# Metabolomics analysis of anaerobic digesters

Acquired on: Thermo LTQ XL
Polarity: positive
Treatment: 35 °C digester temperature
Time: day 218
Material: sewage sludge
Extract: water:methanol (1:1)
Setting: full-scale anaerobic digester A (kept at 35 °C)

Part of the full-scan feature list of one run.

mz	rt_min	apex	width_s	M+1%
66.150	20.25	1.0e4	143	-
306.264	20.25	9.4e3	31	-
118.086	20.27	2.2e4	10	-
124.087	20.28	8.6e3	5	-
181.028	20.30	1.9e5	119	-
219.017	20.30	4.5e4	47	-
289.113	20.30	1.4e4	18	-
163.132	20.30	8.7e3	6	-
74.096	20.31	2.4e5	10	-
286.107	20.31	3.4e4	13	-
101.071	20.31	2.9e4	47	-
268.098	20.31	1.7e4	9	-
109.076	20.31	8.5e3	5	-
435.251	20.31	8.2e3	13	-
123.091	20.33	3.8e5	4	-
166.106	20.33	3.2e5	14	-
286.126	20.33	1.6e4	30	-
207.159	20.33	1.4e4	20	-
419.276	20.33	8.3e3	19	-
164.106	20.34	9.6e4	12	-
398.002	20.34	9.9e3	56	-
164.079	20.36	2.5e4	18	-
286.129	20.36	1.3e4	11	-
286.097	20.37	1.5e4	10	-
609.175	20.37	1.3e4	14	-
269.101	20.37	1.1e4	13	-
158.153	20.37	1.1e4	11	-
479.276	20.39	1.0e4	25	-
192.052	20.39	9.4e3	19	-
104.107	20.39	8.5e3	5	-
164.106	20.40	1.3e5	4	-
309.098	20.40	1.2e4	33	-
274.274	20.40	9.1e3	11	-
286.108	20.42	3.8e4	8	-
164.079	20.43	2.3e4	12	-
414.321	20.43	1.1e4	68	-
286.092	20.43	8.2e3	13	-
164.140	20.45	2.5e4	18	-
81.988	20.46	2.1e4	37	-
99.091	20.46	1.3e4	9	-
166.106	20.48	3.0e5	9	-
164.106	20.48	7.6e4	12	-
74.096	20.49	2.1e5	8	-
164.095	20.49	1.1e4	18	-
288.118	20.51	1.4e4	22	-
158.985	20.51	1.2e4	8	-
267.172	20.51	8.5e3	4	-
146.094	20.52	3.3e4	5	-
100.112	20.52	8.7e3	14	-
88.075	20.54	1.5e5	13	-
112.895	20.54	1.6e4	47	-
74.096	20.57	2.3e5	4	-
140.002	20.58	1.7e5	4	-
114.091	20.58	2.1e4	21	-
60.063	20.58	1.7e4	13	-
164.103	20.60	4.9e4	13	-
59.059	20.60	1.5e4	14	-
286.099	20.60	1.3e4	7	-
286.129	20.60	1.1e4	13	-
164.087	20.60	9.1e3	27	-
81.987	20.61	1.9e4	18	-
196.918	20.61	1.3e4	10	-
64.015	20.63	1.8e5	5	-
120.966	20.63	9.4e3	19	-
268.097	20.66	2.4e4	13	-
286.107	20.67	4.0e4	18	-
289.113	20.67	1.3e4	22	-
241.049	20.67	8.8e3	25	-
479.276	20.69	9.5e3	6	-
326.066	20.70	2.3e4	38	-
325.069	20.70	2.0e4	8	-
99.092	20.70	9.1e3	13	-
89.071	20.70	8.8e3	13	-
286.106	20.72	2.3e4	11	-
114.091	20.75	1.5e4	9	-
124.095	20.75	1.1e4	18	-
241.529	20.75	9.9e3	5	-
165.050	20.76	8.3e3	9	-
74.096	20.78	2.1e5	14	-
192.141	20.78	9.2e4	130	-
309.099	20.78	1.0e4	13	-
123.091	20.79	3.8e5	13	-
140.001	20.79	1.7e5	50	-
286.098	20.79	1.2e4	10	-
100.112	20.79	8.9e3	20	-
306.263	20.79	8.1e3	4	-
64.015	20.81	1.7e5	6	-
178.125	20.81	3.8e4	54	-
184.045	20.81	1.2e4	11	-
164.102	20.84	4.2e4	14	-
164.079	20.84	1.4e4	6	-
268.097	20.85	3.8e4	7	-
164.049	20.87	2.5e4	65	-
571.219	20.87	1.3e4	17	-
479.276	20.87	8.6e3	13	-
164.092	20.90	1.0e4	11	-
289.113	20.91	1.2e4	13	-
158.153	20.91	1.1e4	45	-
364.091	20.94	4.1e4	233	-
164.171	20.94	2.7e4	45	-
81.988	20.94	2.3e4	23	-
164.079	20.94	1.8e4	5	-
120.966	20.94	1.3e4	24	-
105.042	20.94	1.1e4	19	-
267.172	20.94	1.1e4	11	-
165.965	20.94	8.8e3	12	-
243.287	20.94	8.1e3	7	-
241.049	20.96	9.3e3	15	-
286.107	20.97	4.8e4	11	-
286.121	20.97	4.6e4	7	-
165.116	20.97	1.3e4	6	-
200.019	20.97	9.5e3	13	-
64.015	21.00	1.9e5	16	-
164.106	21.00	9.6e4	12	-
146.099	21.00	2.2e4	26	-
77.071	21.00	1.2e4	10	-
306.264	21.00	1.1e4	9	-
196.918	21.00	8.3e3	40	-
325.073	21.02	3.2e4	40	-
268.097	21.02	3.0e4	6	-
164.079	21.02	2.2e4	9	-
164.140	21.02	1.8e4	17	-
286.100	21.02	1.3e4	11	-
218.996	21.02	8.6e3	13	-
286.254	21.02	8.1e3	16	-
164.103	21.03	5.0e4	23	-
242.087	21.03	3.4e4	202	-
164.134	21.03	9.2e3	5	-
98.975	21.03	8.9e3	31	-
193.142	21.03	8.5e3	5	-
164.126	21.05	1.2e4	23	-
120.966	21.05	9.1e3	13	-
74.096	21.08	2.1e5	7	-
88.075	21.08	1.5e5	116	-
326.068	21.08	2.5e4	23	-
402.047	21.08	1.0e4	13	-
149.117	21.08	9.0e3	9	-
164.113	21.09	1.1e5	4	-
286.122	21.09	3.2e4	6	-
268.103	21.09	2.5e4	55	-
309.098	21.09	1.1e4	12	-
553.208	21.09	9.6e3	17	-
325.072	21.11	2.9e4	10	-
164.140	21.11	2.7e4	7	-
288.117	21.11	2.2e4	42	-
391.284	21.11	1.2e4	8	-
112.896	21.11	9.1e3	13	-
77.004	21.11	8.2e3	6	-
164.079	21.12	2.7e4	4	-
289.113	21.12	1.5e4	7	-
286.098	21.12	1.3e4	31	-
286.108	21.14	3.1e4	8	-
297.965	21.14	1.1e4	21	-
99.091	21.15	9.0e3	13	-
164.133	21.15	8.2e3	5	-
164.088	21.17	1.0e4	5	-
593.201	21.17	8.8e3	33	-
164.089	21.17	8.8e3	5	-
204.994	21.17	8.6e3	34	-
81.044	21.18	9.2e3	18	-
74.096	21.20	2.1e5	25	-
81.988	21.20	1.6e4	32	-
164.106	21.21	1.4e5	4	-
164.079	21.21	2.9e4	7	-
289.113	21.21	1.5e4	7	-
164.139	21.24	2.3e4	4	-
288.121	21.26	8.3e3	9	-
330.337	21.26	8.2e3	16	-
286.103	21.27	1.4e4	4	-
164.106	21.29	8.4e4	9	-
286.106	21.30	3.5e4	11	-
165.116	21.30	1.8e4	14	-
77.004	21.30	1.1e4	17	-
268.103	21.32	2.4e4	20	-
164.128	21.32	1.1e4	13	-
146.093	21.33	2.1e4	14	-
81.988	21.33	1.9e4	18	-
260.044	21.33	8.6e3	15	-
345.170	21.33	8.5e3	21	-
123.091	21.35	3.6e5	22	-
164.091	21.35	1.3e4	26	-
358.368	21.35	1.0e4	14	-
60.044	21.38	3.4e5	10	-
268.097	21.38	2.4e4	26	-
166.115	21.38	2.2e4	3	-
449.216	21.38	2.1e4	20	-
325.072	21.39	2.8e4	22	-
286.129	21.39	1.5e4	23	-
553.207	21.39	1.1e4	14	-
370.295	21.39	9.8e3	38	-
241.529	21.39	8.5e3	8	-
306.264	21.39	8.1e3	19	-
204.141	21.41	2.6e4	23	-
458.348	21.41	9.2e3	18	-
118.086	21.44	2.1e4	5	-
166.115	21.47	1.8e4	6	-
286.125	21.47	1.5e4	35	-
593.201	21.47	8.7e3	16	-
286.101	21.48	8.8e3	9	-
326.068	21.50	2.4e4	27	-
66.150	21.50	8.6e3	157	-
101.071	21.51	3.6e4	29	-
164.140	21.51	1.7e4	12	-
158.153	21.51	9.2e3	25	-
260.044	21.51	8.1e3	12	-
286.107	21.53	3.3e4	21	-
288.118	21.53	1.5e4	5	-
83.060	21.53	8.1e3	41	-
164.107	21.54	1.2e5	10	-
268.103	21.59	2.4e4	74	-
164.081	21.60	9.3e3	10	-
81.988	21.62	1.7e4	5	-
305.087	21.63	1.7e4	15	-
309.098	21.63	1.1e4	39	-
150.094	21.65	2.5e4	57	-
123.091	21.66	3.4e5	4	-
268.098	21.66	2.3e4	15	-
98.975	21.66	1.1e4	7	-
289.113	21.68	1.3e4	50	-
194.117	21.68	9.3e3	32	-
325.073	21.69	2.9e4	40	-
164.093	21.69	1.1e4	25	-
212.086	21.71	2.1e4	48	-
164.140	21.71	1.4e4	8	-
77.004	21.71	8.7e3	42	-
140.001	21.72	1.3e5	60	-
146.094	21.72	2.7e4	10	-
166.112	21.72	2.5e4	17	-
123.091	21.74	3.5e5	7	-
74.096	21.75	2.1e5	28	-
164.106	21.75	1.3e5	15	-
222.152	21.75	8.3e3	57	-
64.015	21.77	1.6e5	36	-
326.067	21.77	2.7e4	5	-
81.988	21.77	2.0e4	17	-
105.042	21.78	9.6e3	10	-
166.113	21.80	2.7e4	49	-
77.004	21.80	8.9e3	27	-
214.083	21.80	8.6e3	15	-
267.172	21.81	9.3e3	41	-
164.081	21.83	1.7e4	8	-
77.071	21.83	1.0e4	11	-
164.140	21.84	1.9e4	13	-
286.130	21.84	1.0e4	32	-
447.641	21.84	9.5e3	24	-
124.095	21.86	8.1e3	5	-
286.106	21.87	2.9e4	26	-
287.121	21.87	8.1e3	4	-
286.122	21.89	3.1e4	20	-
170.128	21.89	2.4e4	52	-
270.094	21.89	9.4e3	8	-
114.091	21.92	1.8e4	24	-
123.091	21.93	3.2e5	7	-
164.127	21.95	1.2e4	16	-
151.096	21.96	1.0e4	64	-
326.067	21.98	2.7e4	11	-
124.086	21.98	1.5e4	26	-
224.128	21.98	9.5e3	101	-
101.071	21.99	2.8e4	5	-
288.117	22.01	2.3e4	21	-
164.094	22.01	1.6e4	21	-
164.126	22.01	1.4e4	31	-
166.113	22.02	2.2e4	14	-
74.096	22.04	1.8e5	33	-
131.162	22.04	2.6e4	16	-
183.047	22.04	2.4e4	40	-
286.127	22.04	1.3e4	9	-
286.098	22.04	1.3e4	32	-
458.346	22.04	1.2e4	10	-
406.202	22.04	9.0e3	22	-
130.058	22.04	8.9e3	52	-
60.044	22.07	3.2e5	6	-
414.321	22.07	1.0e4	54	-
164.131	22.08	8.6e3	7	-
104.106	22.10	9.7e3	41	-
164.107	22.11	1.2e5	7	-
286.107	22.13	2.7e4	11	-
81.988	22.13	1.8e4	16	-
64.015	22.14	1.7e5	14	-
164.140	22.14	2.5e4	5	-
268.097	22.16	3.0e4	7	-
326.067	22.17	2.2e4	18	-
164.171	22.20	2.5e4	9	-
59.059	22.20	2.4e4	17	-
164.107	22.22	1.6e5	5	-
325.072	22.22	2.0e4	7	-
83.060	22.23	8.5e3	14	-
164.133	22.25	8.7e3	17	-
193.144	22.25	8.7e3	8	-
288.117	22.26	2.0e4	19	-
164.124	22.26	1.2e4	14	-
166.106	22.31	3.5e5	138	-
101.071	22.31	3.9e4	52	-
64.015	22.32	1.5e5	10	-
192.141	22.32	6.8e4	76	-
286.107	22.32	3.3e4	14	-
59.062	22.32	9.2e3	5	-
243.287	22.32	8.6e3	16	-
146.094	22.34	1.8e4	16	-
164.171	22.35	2.8e4	13	-
326.067	22.35	2.5e4	13	-
164.049	22.35	2.5e4	118	-
167.110	22.35	2.0e4	75	-
218.033	22.35	1.6e4	32	-
158.153	22.35	1.3e4	10	-
302.305	22.35	1.3e4	7	-
390.357	22.35	9.5e3	7	-
164.106	22.38	7.8e4	4	-
553.207	22.38	1.4e4	22	-
289.110	22.38	8.7e3	10	-
384.082	22.41	1.2e4	27	-
164.080	22.41	1.2e4	11	-
104.107	22.41	9.0e3	14	-
164.084	22.41	8.6e3	9	-
64.015	22.43	1.5e5	37	-
164.096	22.46	1.4e4	11	34
60.044	22.47	3.5e5	5	-
268.097	22.47	2.8e4	8	-
406.202	22.47	8.3e3	6	-
182.031	22.47	8.3e3	29	-
325.073	22.49	2.8e4	24	-
279.159	22.49	1.0e4	5	-
309.098	22.49	8.6e3	33	-
222.152	22.49	8.5e3	56	-
164.129	22.52	9.6e3	5	-
326.067	22.53	2.4e4	36	-
112.895	22.53	1.2e4	12	-
178.125	22.55	3.7e4	98	-
114.091	22.55	2.1e4	10	-
60.044	22.56	3.6e5	8	-
74.096	22.56	1.7e5	42	-
146.099	22.56	1.7e4	56	-
146.093	22.58	2.0e4	8	-
81.988	22.59	2.1e4	17	-
286.107	22.61	3.3e4	12	-
59.059	22.61	2.2e4	7	-
59.061	22.61	2.1e4	11	-
77.071	22.61	1.2e4	13	-
286.098	22.61	1.1e4	24	-
391.284	22.61	1.0e4	23	-
83.060	22.61	8.8e3	38	-
140.001	22.62	7.0e4	23	-
104.107	22.62	8.3e3	24	-
306.264	22.65	1.1e4	25	-
593.201	22.65	1.1e4	30	-
345.170	22.65	1.1e4	61	-
286.127	22.67	1.2e4	24	-
286.131	22.70	1.0e4	18	-
325.072	22.71	2.7e4	25	-
130.159	22.73	3.5e5	4	-
166.106	22.74	3.0e5	5	-
164.114	22.77	7.8e4	6	-
398.001	22.77	1.3e4	14	-
286.106	22.79	2.5e4	14	-
146.093	22.79	2.4e4	16	-
286.123	22.79	2.0e4	7	-
553.207	22.79	1.1e4	20	-
164.140	22.80	2.0e4	5	-
384.081	22.82	9.8e3	14	-
164.106	22.83	1.0e5	8	-
112.895	22.83	1.0e4	37	-
88.075	22.85	1.4e5	21	-
286.121	22.86	2.9e4	46	-
164.079	22.86	2.2e4	12	-
79.989	22.88	3.3e5	3	-
309.099	22.88	1.0e4	16	-
100.112	22.88	9.2e3	24	-
268.097	22.89	2.6e4	15	-
164.132	22.91	9.3e3	39	-
60.044	22.92	3.4e5	10	2
286.123	22.92	2.0e4	7	-
358.368	22.92	1.1e4	31	-
196.952	22.92	1.0e4	32	-
247.210	22.92	8.4e3	32	-
571.219	22.94	1.3e4	16	-
199.001	22.94	1.0e4	6	-
146.093	22.95	2.6e4	6	-
449.216	22.95	2.0e4	62	-
140.001	22.97	5.9e4	41	-
164.080	22.97	2.2e4	14	-
79.989	23.00	3.2e5	5	-
60.044	23.00	3.0e5	7	-
288.118	23.00	2.0e4	5	-
214.084	23.00	1.0e4	32	-
104.992	23.00	8.1e3	6	-
81.988	23.01	1.7e4	9	-
164.140	23.01	1.6e4	14	-
286.099	23.01	1.2e4	25	-
326.068	23.03	2.3e4	24	-
151.096	23.03	1.1e4	41	-
286.107	23.04	2.6e4	32	-
88.075	23.06	1.7e5	17	-
183.047	23.06	1.3e4	5	-
117.113	23.06	1.2e4	14	-
79.989	23.07	3.7e5	8	2
164.101	23.07	2.6e4	14	-
164.128	23.07	1.0e4	5	-
123.091	23.09	2.4e5	11	-
164.103	23.09	3.4e4	14	-
384.082	23.10	8.1e3	9	-
